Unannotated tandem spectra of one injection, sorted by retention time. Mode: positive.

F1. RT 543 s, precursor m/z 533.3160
MINOR:
268.1673 380.9126 419.2636 446.7853
MODERATE:
211.1138 267.1727
MAJOR:
98.9845 155.0483

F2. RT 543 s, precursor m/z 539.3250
MINOR:
104.9895 162.0326 177.0539 182.8114 203.1393 216.1095 217.0423 223.8829 254.8784 272.1534 272.1725 273.0971 295.8604 388.1645 412.8620 434.9391 447.0833 452.7965 458.0952 479.1934 481.2202 523.1511
MODERATE:
161.0586 217.1127 274.1779 391.0334
MAJOR:
217.1229 273.1783 273.1920

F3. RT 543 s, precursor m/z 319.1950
MAJOR:
57.0682 127.0580 130.0714 137.1299 148.0305 154.8978 154.9904 170.1049 195.1101 201.0612 221.0156 233.0311 262.1240 279.0819 279.0905

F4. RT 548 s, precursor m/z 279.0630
MODERATE:
202.0501
MAJOR:
201.0462

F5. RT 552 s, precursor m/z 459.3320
MAJOR:
89.0569 142.9464 202.0029 246.0010 266.7516 298.7802 298.9807 317.1752 401.3437 442.7517 450.7384

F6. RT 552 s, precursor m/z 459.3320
MAJOR:
145.1032 177.0829 206.1287 229.0001 251.0946 275.9440 308.0200 308.8304 314.9466 335.8471 412.9580 438.9993

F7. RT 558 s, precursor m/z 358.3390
MINOR:
186.9865 206.0520 226.9715 235.8963 237.1204 246.1931 277.1644 282.3244 296.3281 343.0547
MODERATE:
62.0633 73.9346 88.0733 88.0831 102.0901 163.0144 314.3373
MAJOR:
106.0870 340.3608

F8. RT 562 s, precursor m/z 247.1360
MODERATE:
79.0558 83.0638 109.0857 114.9304 118.9193 125.0934 128.1134 148.0873 149.0263 164.9390 165.0226 165.0806 207.0423 210.9807 231.0734
MAJOR:
124.0866

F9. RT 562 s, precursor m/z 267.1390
MINOR:
80.9737 109.0692 121.0868
MODERATE:
71.0831 93.0721 95.0930 98.9649 117.0712 131.0839 147.0855 165.0761 179.0760 191.0078 212.0490
MAJOR:
98.9808 98.9859 98.9936

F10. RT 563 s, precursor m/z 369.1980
MINOR:
80.0250 86.0968 95.0059 124.0450 137.0474 164.9255 169.0446 221.1214 223.1394 232.8804 238.0985 243.0994 249.1450 251.1361 251.8782 270.8496 283.1856 287.2307 289.1781 293.1253 307.1813 308.0963 352.2287
MODERATE:
123.1163 155.0403 179.0815 191.1431 207.0874 263.1277 309.2123 324.3378 325.3246
MAJOR:
324.3242

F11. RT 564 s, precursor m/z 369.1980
MINOR:
97.0966 121.0568 131.0452 137.0596 156.9050 165.0548 167.0657 180.0713 193.1259 221.1567 222.1132 245.1341 280.1606 281.1972 287.1516 328.1629
MODERATE:
80.9429 135.0369 167.0756 174.0670 193.0887 195.0992 251.1331 263.1551
MAJOR:
324.3267 324.3383

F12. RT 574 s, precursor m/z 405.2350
MAJOR:
153.9806 155.0716 223.9597 231.9956 245.2327 260.2193 293.1136 293.1382

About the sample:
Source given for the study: cover crops
Preparation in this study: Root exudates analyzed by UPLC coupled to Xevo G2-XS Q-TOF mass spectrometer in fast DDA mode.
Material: root exudate
Title: CoverCrop RootExudates LCMS/MS DDA
